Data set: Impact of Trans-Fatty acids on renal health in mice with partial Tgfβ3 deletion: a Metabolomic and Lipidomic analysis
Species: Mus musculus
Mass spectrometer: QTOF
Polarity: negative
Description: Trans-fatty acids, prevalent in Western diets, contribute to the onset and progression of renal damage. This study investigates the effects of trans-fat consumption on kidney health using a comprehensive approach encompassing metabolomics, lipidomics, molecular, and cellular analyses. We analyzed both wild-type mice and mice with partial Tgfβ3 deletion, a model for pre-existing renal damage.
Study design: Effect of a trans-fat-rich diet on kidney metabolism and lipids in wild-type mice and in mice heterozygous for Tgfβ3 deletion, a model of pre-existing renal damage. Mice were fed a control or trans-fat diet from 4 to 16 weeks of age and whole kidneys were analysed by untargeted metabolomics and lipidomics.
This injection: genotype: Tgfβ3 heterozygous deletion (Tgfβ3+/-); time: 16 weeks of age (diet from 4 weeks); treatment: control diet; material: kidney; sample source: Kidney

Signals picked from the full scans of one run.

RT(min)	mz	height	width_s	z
12.20	570.466	1.6e3	12	1
12.20	597.485	1.4e3	14	-
12.20	514.893	9.1e2	22	-
12.20	256.953	9.0e2	12	-
12.21	669.383	1.9e3	13	1
12.21	256.935	1.5e3	86	-
12.21	186.934	1.2e3	45	-
12.25	679.411	3.1e3	15	1
12.25	534.490	1.7e3	15	1
12.26	378.919	1.5e3	227	-
12.30	356.030	2.1e3	223	-
12.30	266.151	1.3e3	68	-
12.30	790.538	9.3e2	41	-
12.31	129.976	2.1e3	304	-
12.33	521.992	2.3e3	240	-
12.33	745.501	1.1e3	34	-
12.33	766.540	9.4e2	74	-
12.35	299.935	3.1e3	248	-
12.35	248.962	2.3e3	201	-
12.35	842.520	1.2e3	26	-
12.36	242.944	2.7e3	383	-
12.36	853.578	1.4e3	31	1
12.38	330.953	1.8e3	119	-
12.38	316.948	1.4e3	135	-
12.38	329.959	1.2e3	20	-
12.40	774.528	2.5e3	23	1
12.41	852.574	2.7e3	33	-
12.41	244.973	1.0e3	71	-
12.43	820.547	2.0e3	21	-
12.45	225.917	1.1e3	125	-
12.45	446.906	1.1e3	46	-
12.45	826.532	9.8e2	50	-
12.46	1000.942	1.5e3	333	-
12.48	821.551	1.1e3	18	-
12.50	981.940	1.2e3	351	-
12.50	225.006	1.1e3	27	-
12.51	680.058	2.5e3	362	-
12.51	608.038	1.3e3	255	-
12.53	1020.518	9.8e2	31	-
12.55	861.544	1.3e3	25	1
12.55	890.488	9.4e2	23	1
12.55	68.996	9.0e2	78	-
12.56	960.476	2.0e3	28	1
12.56	568.495	1.2e3	13	-
12.58	877.522	3.7e3	30	-
12.58	180.987	3.5e3	231	-
12.58	945.510	2.2e3	28	-
12.58	764.554	1.7e3	33	1
12.58	1019.513	1.7e3	30	-
12.58	983.462	1.7e3	24	-
12.58	915.476	1.7e3	28	-
12.58	982.458	1.4e3	33	-
12.58	914.470	1.3e3	32	-
12.58	848.498	1.0e3	14	-
12.60	867.520	1.9e3	19	1
12.60	534.020	1.5e3	249	-
12.60	829.499	1.3e3	27	-
12.60	1029.467	1.1e3	29	1
12.60	123.005	9.7e2	44	-
12.60	796.539	9.6e2	51	-
12.60	1087.500	9.1e2	33	-
12.60	1081.483	8.9e2	33	-
12.61	1013.497	1.5e3	28	1
12.61	842.498	1.2e3	26	-
12.61	874.150	1.1e3	106	-
12.61	1051.449	1.1e3	31	-
12.63	606.039	3.3e3	258	-
12.63	805.522	1.5e3	38	-
12.63	1050.444	9.0e2	29	-
12.63	786.506	9.0e2	20	-
12.63	916.481	8.9e2	30	-
12.63	1149.470	8.9e2	13	-
12.65	895.497	1.3e3	33	1
12.66	828.095	3.3e3	263	-
12.66	713.495	2.3e3	18	1
12.66	830.094	2.0e3	337	-
12.66	738.536	1.8e3	32	-
12.66	751.576	1.4e3	22	-
12.66	821.513	1.1e3	40	-
12.66	831.510	9.1e2	34	-
12.68	739.534	1.7e3	27	-
12.70	946.507	1.7e3	31	-
12.70	847.490	1.3e3	27	-
12.70	1028.461	1.0e3	35	-
12.70	897.492	8.9e2	30	-
12.71	804.481	1.8e3	16	1
12.73	807.510	1.7e3	30	1
12.73	843.516	1.0e3	37	1
12.76	265.972	1.9e3	330	-
12.80	176.951	9.6e2	41	-
12.83	819.511	3.0e3	38	1
12.83	794.535	1.3e3	11	-
12.85	341.109	1.1e3	152	-
12.86	880.085	9.3e2	192	-
12.90	235.926	2.6e3	413	-
12.90	822.540	1.0e3	31	1
12.95	770.524	1.8e3	16	-
12.95	772.522	1.7e3	23	1
12.98	225.006	9.4e2	8	-
13.00	818.517	1.1e3	30	-
13.00	977.518	1.1e3	13	2
13.00	256.953	9.9e2	32	-
13.03	848.543	2.8e3	40	-
13.03	795.521	1.5e3	29	-
13.03	159.894	1.3e3	26	-
13.05	146.956	1.1e3	9	-
13.06	394.892	1.1e3	303	-
13.08	176.954	9.1e2	4	-
13.10	499.969	1.2e3	224	-
13.11	288.936	1.1e3	70	-
13.11	950.509	9.2e2	14	-
13.11	384.936	8.9e2	58	-
13.13	810.524	1.3e3	19	-
13.13	160.893	1.1e3	162	-
13.15	849.547	1.7e3	44	-
13.15	338.875	1.1e3	78	-
13.15	221.975	9.5e2	14	-
13.15	174.878	9.2e2	18	-
13.16	164.895	9.1e2	11	-
13.18	750.570	3.1e3	6	-
13.18	225.006	9.6e2	13	-
13.20	694.481	1.4e3	15	-
13.20	752.534	1.2e3	37	-
13.21	949.504	1.4e3	21	-
13.21	854.495	1.1e3	18	-
13.23	473.400	1.5e3	61	-
13.23	737.496	1.1e3	17	-
13.23	365.921	9.1e2	12	-
13.25	737.533	1.1e3	17	-
13.25	227.000	9.9e2	6	-
13.26	385.981	3.4e3	260	-
13.26	402.976	9.0e2	35	-
13.30	607.041	1.7e3	262	-
13.30	998.026	1.1e3	12	1
13.31	836.543	1.1e3	21	-
13.31	812.543	1.1e3	29	-
13.33	194.924	1.1e3	67	-
13.33	901.508	1.0e3	21	-
13.33	868.535	9.9e2	24	-
13.33	740.521	9.7e2	27	-
13.35	998.527	9.2e2	14	-
13.36	925.505	2.2e3	22	1
13.36	892.085	2.1e3	98	-
13.38	769.502	3.1e3	61	-
13.38	993.490	1.0e3	15	-
13.40	895.596	1.4e3	15	1
13.40	159.893	9.5e2	101	-
13.41	898.559	1.3e3	25	1
13.41	942.544	9.6e2	25	1
13.41	877.541	9.1e2	16	-
13.43	652.475	1.3e3	16	-
13.45	773.580	3.6e3	19	-
13.46	664.448	2.6e3	11	1
13.46	650.498	2.4e3	11	1
13.46	661.370	1.3e3	14	1
13.46	719.489	1.1e3	36	-
13.46	679.431	1.0e3	10	-
13.48	873.159	1.4e3	103	-
13.48	818.561	9.0e2	20	-
13.50	774.582	1.6e3	23	-
13.50	820.546	1.3e3	17	1
13.50	225.006	1.1e3	21	-
13.50	875.150	9.6e2	122	-
13.51	751.584	1.9e3	21	-
13.51	822.562	1.7e3	18	-
13.51	1011.032	1.1e3	13	2
13.53	130.944	1.5e3	203	-
13.55	196.969	9.8e2	77	-
13.55	120.939	9.1e2	5	-
13.56	747.518	1.5e3	5	-
13.56	823.568	8.9e2	18	-
13.58	256.934	1.1e3	20	-
13.58	129.868	1.1e3	70	-
13.60	810.547	1.8e3	21	-
13.61	779.556	1.3e3	27	-
13.63	352.860	1.5e3	36	-
13.63	912.518	1.4e3	23	-
13.65	952.105	1.0e3	48	-
13.66	893.086	1.6e3	93	-
13.66	784.546	1.4e3	22	1
13.66	896.080	1.0e3	91	-
13.68	990.030	2.8e3	12	2
13.68	761.580	2.4e3	15	-
13.68	798.563	1.7e3	17	1
13.68	1013.032	1.2e3	14	1
13.68	283.265	9.6e2	10	-
13.71	894.083	2.0e3	93	1
13.71	954.101	9.1e2	68	1
13.73	966.470	1.9e3	14	1
13.73	976.423	1.2e3	15	-
13.73	156.894	1.1e3	166	-
13.73	907.531	1.0e3	32	-
13.73	960.453	9.5e2	16	-
13.75	907.430	2.7e3	12	1
13.75	1013.525	1.4e3	23	-
13.75	791.589	9.7e2	11	-
13.75	975.419	9.3e2	11	-
13.76	892.467	1.4e3	15	1
13.76	243.890	1.3e3	34	-
13.76	860.478	1.2e3	7	-
